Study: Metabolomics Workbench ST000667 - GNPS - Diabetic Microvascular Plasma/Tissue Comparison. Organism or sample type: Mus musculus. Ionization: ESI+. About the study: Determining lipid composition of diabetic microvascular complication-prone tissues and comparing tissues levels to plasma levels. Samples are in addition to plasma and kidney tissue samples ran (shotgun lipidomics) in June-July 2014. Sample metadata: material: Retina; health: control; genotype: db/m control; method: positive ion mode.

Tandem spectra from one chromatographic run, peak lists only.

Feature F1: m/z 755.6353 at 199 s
strong (>30%): 411.0457 755.6411
medium (5-30%): 217.0176 695.5168 738.6122
weak (<5%): 59.0603 133.1044 329.2383 411.0687 695.2488 695.4847

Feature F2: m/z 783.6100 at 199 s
strong (>30%): 439.3131
medium (5-30%): 592.4683 710.5184
weak (<5%): 195.0383

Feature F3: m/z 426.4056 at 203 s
strong (>30%): 59.0624 391.3643
medium (5-30%): 195.0339 322.0002 325.2411 365.9777 409.2941 409.3395 409.3570
weak (<5%): 59.0841 111.0958 133.1011 244.9408

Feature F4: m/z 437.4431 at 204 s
strong (>30%): 256.9644 437.4437
medium (5-30%): 59.0634 140.1475 195.0294 256.9762 274.9743 323.1244 420.3201
weak (<5%): 123.1191 150.0239 214.9471 268.8939 274.9967 298.3115 316.9551 364.3514 377.0475

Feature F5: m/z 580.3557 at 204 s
strong (>30%): 195.0367
medium (5-30%): 116.9655 355.0686 522.2113
weak (<5%): 134.9781 196.0448 580.3561

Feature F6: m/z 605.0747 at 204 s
strong (>30%): 217.0199 411.0461
medium (5-30%): 498.9568

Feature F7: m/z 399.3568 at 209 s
strong (>30%): 59.0624 199.0729 299.1623 338.9673
medium (5-30%): 101.0972 123.1179 173.0927 174.9404 214.9576 256.9636 274.9728 278.9386 279.0581 356.9794 362.8072 381.2914 381.3206
weak (<5%): 57.0717 67.0547 83.0851 95.0870 98.9767 143.0103 180.9745 234.9981 279.0272 294.9659

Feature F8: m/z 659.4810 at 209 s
strong (>30%): 659.4800
medium (5-30%): 650.9692
weak (<5%): 57.0756 59.0591 89.0618 133.0862 175.0939 177.1152 184.0709 195.0392 219.1149 221.1415 309.1820 333.7762 335.1170 341.3359 353.2141 377.8102 397.2470 460.2906 479.0277 510.9978 511.1589 511.2690 511.2786 524.8180 552.4906 555.1776 597.1814 624.1705 624.4579 642.4810 657.4035

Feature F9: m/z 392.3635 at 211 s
strong (>30%): 59.0627 149.0233
medium (5-30%): 123.1187 150.0272 271.9353 289.9503
weak (<5%): 57.0716 167.0337 168.0339 256.2553 280.1658 331.9955 355.7899 355.8108 356.2957 357.2850 375.3207

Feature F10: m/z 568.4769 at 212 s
strong (>30%): 551.4495 568.4733
medium (5-30%): 89.0612 133.0910 171.0634 184.0735 269.2862 327.2031 359.0649 533.1681
weak (<5%): 60.0650 71.0909 195.0358 195.0441 301.0612 357.0607 358.0614 371.0996 373.0992 373.1210 439.2017 508.1663

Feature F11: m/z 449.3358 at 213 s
strong (>30%): 59.0634 449.3382
medium (5-30%): 298.9714 344.9409 363.9410
weak (<5%): 240.9571

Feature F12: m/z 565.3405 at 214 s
strong (>30%): 195.0354 371.0550
medium (5-30%): 116.9671 329.0099 356.0695 530.1754 548.1895 565.3358
weak (<5%): 252.9550 310.9991 353.0455 355.0715

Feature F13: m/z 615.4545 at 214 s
strong (>30%): 606.9467 615.4557
medium (5-30%): 133.0880 177.1144 221.1403
weak (<5%): 89.0598 89.0689 117.0883 195.0376 223.0673 421.2556 490.0606 553.1755 605.4924 606.9695

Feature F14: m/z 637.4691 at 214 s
strong (>30%): 637.4637
medium (5-30%): 59.0651 221.1354 401.2102 444.9901 463.9991 526.0184 628.9783
weak (<5%): 89.0637 133.0856 385.9528 463.0004

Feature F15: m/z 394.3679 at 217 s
strong (>30%): 195.1223 377.3391 394.3677
medium (5-30%): 89.0599 133.0854 229.9288 232.9829 250.9929 293.0047 311.0114 349.3448 359.3318 377.2590
weak (<5%): 59.0629 69.0711 81.0732 95.0865 97.1033 121.1029 135.1166 146.8739 148.8890 149.0224 150.0213 151.0964 177.1147 269.0034 273.9476 279.2413 287.9720 331.3394 334.3018 359.2617 376.3538 377.2770

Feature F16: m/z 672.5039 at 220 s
strong (>30%): 399.2377 672.5023
medium (5-30%): 227.1281 381.2262 467.3761 483.3743 547.0214 559.0475 637.4481 637.4686 655.4727
weak (<5%): 59.0633 125.1009 155.1069 171.1005 229.1381 399.2059 478.4403 478.4511 480.1072 507.3227 577.0653 610.1878 655.5034

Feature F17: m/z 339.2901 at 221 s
strong (>30%): 158.9973 219.0197 251.2367 279.2292 339.2886
medium (5-30%): 98.9759 174.9336 177.0042 219.0537 227.0854 237.0257 256.9667 274.9731 278.9921 279.0715 297.2439
weak (<5%): 95.0855 109.1062 114.9617 116.9828 121.1026 159.0328 180.9796 216.9989 219.0613 219.2129 237.2163 257.0073 260.9956 279.0409 279.1143 305.2842 321.2705 322.1983 322.2439 322.3085

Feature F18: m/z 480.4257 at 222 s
strong (>30%): 223.0612 463.3944
medium (5-30%): 127.0733 133.0862 195.0328 207.0258 265.0119 266.9908 267.0081 281.0516 297.0893 371.0960 372.9746 445.3645 463.1126 463.1366 463.3480 480.4196 480.4328
weak (<5%): 71.0851 286.3011 299.0705 355.0665 355.0798 373.0710

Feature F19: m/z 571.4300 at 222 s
strong (>30%): 571.4334
medium (5-30%): 133.0873 195.0329 367.3239 372.2210 413.2757 450.9357 468.9898 510.9780 562.8956
weak (<5%): 60.0634 71.0851 89.0584 128.9548 177.1042 309.1945 371.2149 377.3000 379.0401 383.3303 445.2342 527.1170 554.4089 562.9201

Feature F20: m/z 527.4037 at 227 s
strong (>30%): 527.4088
medium (5-30%): 89.0608 177.1133 195.0412 217.0149 296.9881 300.9572 326.9703 327.1809 327.9584 328.2037 378.9969 416.0392 492.0862 509.4193 518.8893 518.9158
weak (<5%): 59.0596 59.0646 133.0814 221.1363 232.9828 233.0410 301.0319 326.9550 327.2141 342.0243 432.0704 510.4056

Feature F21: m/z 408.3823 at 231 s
strong (>30%): 149.0222 391.2843 391.3561 408.3830
medium (5-30%): 167.0339 195.0373 195.1215 279.1747 345.3469 390.3651
weak (<5%): 57.0767 81.0819 95.0839 97.1024 113.1416 193.2007 279.1588 373.3450 373.3663

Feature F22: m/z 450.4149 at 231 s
strong (>30%): 347.3163
medium (5-30%): 59.0622 89.0602 151.0941 267.0000 281.0491 329.3274 341.0546 433.3857 433.4015
weak (<5%): 114.0879 133.0868 329.3069 341.0620 433.1996 433.4236

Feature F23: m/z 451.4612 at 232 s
strong (>30%): 451.4615
medium (5-30%): 59.0628 84.0829 123.1154 195.0383 348.3233 434.3569 434.3976 434.4242
weak (<5%): 58.0667 59.0788 89.0585 116.1077 116.9677 151.0924 267.9977 281.0579 312.3324 342.0632 378.3748 409.0569

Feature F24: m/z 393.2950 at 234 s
strong (>30%): 393.2978
medium (5-30%): 123.1154 149.0225 150.0258 332.9639 376.2577
weak (<5%): 57.0721 59.0626 81.0719 116.9674 124.1187 128.9535 151.0300 169.0372 195.0402 199.1465 210.9117 217.0170 244.9226 244.9337 246.9404 262.9767 268.8880 271.9435 272.9397 279.1683 281.1637 286.9683 290.8930 302.1924 314.9957 330.9557 331.0302 348.9481 374.9367 376.3482

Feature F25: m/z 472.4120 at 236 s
strong (>30%): 59.0635 472.4112
weak (<5%): 149.0280 196.0426

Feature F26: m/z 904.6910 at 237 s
strong (>30%): 904.6852
medium (5-30%): 887.4025 887.6640
weak (<5%): 133.0859 177.1104 844.5711 887.6434 901.7598

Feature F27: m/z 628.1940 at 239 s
strong (>30%): 355.0702 371.1016 628.1935
medium (5-30%): 223.0635 266.9988 281.0510 285.0096 297.0819 341.0174 429.0884 445.1197 593.1574
weak (<5%): 73.0483 149.0444 207.0327 225.0431 241.0740 268.9786 299.0612 359.0291 389.1140 611.1662

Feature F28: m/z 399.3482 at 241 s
strong (>30%): 199.0717 299.1657 338.9683 399.3456
medium (5-30%): 57.0736 59.0631 123.1213 174.9367 214.9646 256.9596 353.8492 356.9568 381.3155
weak (<5%): 67.0565 71.0893 95.0887 98.9735 101.0929 129.0592 356.9768

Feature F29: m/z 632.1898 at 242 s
strong (>30%): 357.0676 358.0644 359.0611 373.0983 375.1005 632.1909
medium (5-30%): 223.0618 223.0731 224.0643 225.0610 227.0465 267.0003 267.9995 268.9974 270.0013 270.9742 283.0567 285.0489 287.0038 299.0851 343.0197 344.0157 345.0065 355.0755 356.0719 358.0855 371.0968 372.1049 374.0990 431.0901 432.0751 447.1189 448.1204 449.1139 597.1540 615.1582

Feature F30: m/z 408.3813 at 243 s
strong (>30%): 149.0228 391.2818
medium (5-30%): 167.0334 279.1573 391.3560 408.3817
weak (<5%): 71.0874 113.1318 195.1238 261.1540 373.3483
